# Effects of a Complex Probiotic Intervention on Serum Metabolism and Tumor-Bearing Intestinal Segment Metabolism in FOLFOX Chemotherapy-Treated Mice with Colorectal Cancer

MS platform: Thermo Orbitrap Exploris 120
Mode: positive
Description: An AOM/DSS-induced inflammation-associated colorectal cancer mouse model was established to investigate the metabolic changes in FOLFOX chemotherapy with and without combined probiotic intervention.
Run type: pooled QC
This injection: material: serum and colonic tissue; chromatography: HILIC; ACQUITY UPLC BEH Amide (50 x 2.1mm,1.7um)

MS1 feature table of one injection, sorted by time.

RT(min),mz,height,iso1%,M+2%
4.10,247.129,2.4e6,-,-
4.10,370.052,4.5e5,-,-
4.10,276.166,4.0e5,-,-
4.10,280.092,3.7e5,-,-
4.10,362.015,3.7e5,-,-
4.10,336.140,3.3e5,-,-
4.10,333.141,3.1e5,-,-
4.10,168.077,2.9e5,-,-
4.10,416.250,2.8e5,-,-
4.11,114.066,2.5e6,-,-
4.11,405.198,1.7e6,-,-
4.11,346.041,1.2e6,10,-
4.11,250.645,8.4e5,25,-
4.11,112.087,8.2e5,-,-
4.11,112.050,7.8e5,-,-
4.11,416.225,6.9e5,19,-
4.11,104.070,5.3e5,-,-
4.11,492.241,4.1e5,-,-
4.11,361.183,3.3e5,-,-
4.11,216.985,3.1e5,-,-
4.12,180.088,2.4e6,-,-
4.12,317.193,1.8e6,13,-
4.12,246.108,6.7e5,-,-
4.12,626.308,3.9e5,-,-
4.12,333.188,3.6e5,-,-
4.12,343.197,3.3e5,-,-
4.12,213.098,2.4e5,-,-
4.13,212.043,3.0e6,-,-
4.13,568.139,1.7e6,25,9
4.13,275.160,1.6e6,-,-
4.13,248.160,1.0e6,9,-
4.13,289.187,5.5e5,-,-
4.13,345.213,4.3e5,-,-
4.13,550.128,3.9e5,-,-
4.13,233.113,3.5e5,-,-
4.13,590.120,3.2e5,-,-
4.14,315.080,2.9e6,11,-
4.14,262.151,2.1e6,8,-
4.14,568.185,1.9e6,25,-
4.14,563.230,8.4e5,-,-
4.14,546.203,7.3e5,22,-
4.14,244.022,7.0e5,-,-
4.14,584.159,6.8e5,-,-
4.14,475.263,6.6e5,-,-
4.14,375.199,5.3e5,-,-
4.14,266.004,3.7e5,-,-
4.14,238.135,2.9e5,-,-
4.14,347.167,2.4e5,-,-
4.15,290.146,2.9e6,8,3
4.15,489.115,2.1e6,17,-
4.15,234.145,2.0e6,9,-
4.15,313.064,1.5e6,-,-
4.15,291.082,9.6e5,-,-
4.15,329.038,7.9e5,-,-
4.15,274.990,3.3e5,-,-
4.15,331.044,2.5e5,-,-
4.17,420.163,1.9e6,15,-
4.17,374.215,1.3e6,16,-
4.17,364.065,6.5e5,-,-
4.17,404.226,4.4e5,-,-
4.17,342.166,3.6e5,-,-
4.17,182.058,3.5e5,-,-
4.17,405.210,3.4e5,-,-
4.17,270.169,3.0e5,37,-
4.18,158.165,3.6e6,9,-
4.18,261.156,3.0e6,9,-
4.18,339.097,2.7e6,11,-
4.18,345.071,2.0e6,11,-
4.18,361.079,1.9e6,-,-
4.18,174.135,1.2e6,-,-
4.18,377.053,6.9e5,-,-
4.18,363.082,6.2e5,-,-
4.18,400.230,2.6e5,-,-
4.18,383.061,2.5e5,-,-
4.19,188.176,2.4e6,-,-
4.19,110.071,8.2e5,-,-
4.19,447.068,6.9e5,-,-
4.19,245.149,6.6e5,-,-
4.19,343.234,5.4e5,16,-
4.19,204.087,5.4e5,-,-
4.19,654.096,5.3e5,-,-
4.19,357.225,4.2e5,-,-
4.19,544.284,3.7e5,-,-
4.19,428.176,3.6e5,-,-
4.19,386.240,2.9e5,-,-
4.19,156.149,2.7e5,-,-
4.19,130.159,2.3e5,-,-
4.20,356.076,1.5e6,-,-
4.20,165.051,9.6e5,-,-
4.20,476.247,5.4e5,-,-
4.20,378.058,4.1e5,-,-
4.20,387.010,4.1e5,-,-
4.20,344.213,3.2e5,-,-
4.20,450.158,2.9e5,-,-
4.20,323.169,2.7e5,28,-
4.21,349.054,3.0e6,11,-
4.21,371.036,1.2e6,10,-
4.21,137.046,5.8e5,-,-
4.22,275.171,3.1e6,10,-
4.22,308.102,1.9e6,-,-
4.22,375.199,1.4e6,-,-
4.22,259.092,1.2e6,-,-
4.22,324.045,8.1e5,-,-
4.22,262.140,5.4e5,-,-
4.22,146.165,3.7e5,-,-
4.22,331.198,3.2e5,-,-
4.22,258.144,2.8e5,-,-
4.22,627.176,2.7e5,-,-
4.24,343.209,2.1e6,-,-
4.24,284.053,1.6e6,8,-
4.24,407.229,7.1e5,21,-
4.24,302.064,5.7e5,-,-
4.24,361.183,5.3e5,-,-
4.24,531.293,5.0e5,46,-
4.24,140.002,4.8e5,-,-
4.24,305.182,2.6e5,-,-
4.24,189.179,2.5e5,-,-
4.25,289.162,2.6e6,9,5
4.25,390.210,4.4e5,-,-
4.25,140.093,4.1e5,-,-
4.25,362.203,4.0e5,-,-
4.25,233.150,3.3e5,-,-
4.26,72.081,1.8e6,-,-
4.26,89.107,1.0e6,-,-
4.26,263.087,1.0e6,-,-
4.26,122.081,9.6e5,-,-
4.26,374.156,8.1e5,-,-
4.26,397.256,7.1e5,19,-
4.26,245.077,6.3e5,-,-
4.26,346.208,5.9e5,-,-
4.26,653.112,5.8e5,-,-
4.26,376.194,3.9e5,-,-
4.26,432.222,3.7e5,-,-
4.26,503.258,3.0e5,-,-
4.26,191.139,3.0e5,-,-
4.27,484.117,9.3e5,-,-
4.27,299.085,8.2e5,-,-
4.27,314.121,5.8e5,-,-
4.27,181.028,3.9e5,-,-
4.27,249.072,3.7e5,-,-
4.27,315.059,3.4e5,-,-
4.28,428.037,1.9e6,12,-
4.28,450.019,4.3e5,-,-
4.28,690.354,3.0e5,35,-
4.28,246.181,2.9e5,-,-
4.29,276.155,2.3e6,11,-
4.29,255.134,4.0e5,-,-
4.29,340.081,3.4e5,-,-
4.29,347.193,2.7e5,-,-
4.29,234.087,2.5e5,-,-
4.31,324.059,1.1e6,11,-
4.31,200.953,5.5e5,-,-
4.31,208.118,5.4e5,-,-
4.31,346.041,3.6e5,-,-
4.31,480.280,3.0e5,-,-
4.31,216.927,2.9e5,-,-
4.32,219.134,3.8e5,-,-
4.32,140.118,2.5e5,-,-
4.33,204.134,2.6e6,8,-
4.33,574.809,1.1e6,66,-
4.33,219.005,5.1e5,-,-
4.33,313.029,4.3e5,-,-
4.33,248.078,3.2e5,-,-
4.33,346.055,3.1e5,-,-
4.33,273.037,2.5e5,-,-
4.34,225.123,1.2e6,11,-
4.34,539.290,6.5e5,48,-
4.34,223.075,4.4e5,-,-
4.34,530.773,3.7e5,-,-
4.34,332.193,3.3e5,-,-
4.34,874.773,2.6e5,82,-
4.34,264.144,2.4e5,-,-
4.35,329.193,2.8e6,12,-
4.35,364.065,1.5e6,12,-
4.35,388.219,3.9e5,-,-
4.35,386.047,3.7e5,-,-
4.35,313.112,3.4e5,-,-
4.35,362.203,3.3e5,-,-
4.36,223.082,1.3e6,10,-
4.36,315.203,3.9e5,16,-
4.37,262.176,1.4e6,10,-
4.37,261.156,9.1e5,-,-
4.37,433.204,3.3e5,-,-
4.37,756.869,2.6e5,71,-
4.37,467.253,2.4e5,45,-
4.40,399.145,1.1e6,23,-
4.40,449.077,6.8e5,15,-
4.40,690.598,4.9e5,-,-
4.40,457.252,3.4e5,-,-
4.40,690.347,3.1e5,112,-
4.40,488.258,3.1e5,-,-
4.40,465.051,2.4e5,-,-
4.41,305.001,4.7e5,-,-
4.42,283.019,2.6e6,7,-
4.42,271.152,2.3e6,31,-
4.42,261.037,9.7e5,6,-
4.42,243.026,8.1e5,-,-
4.42,170.058,7.3e5,-,-
4.42,278.063,7.0e5,-,-
4.42,225.016,6.0e5,-,-
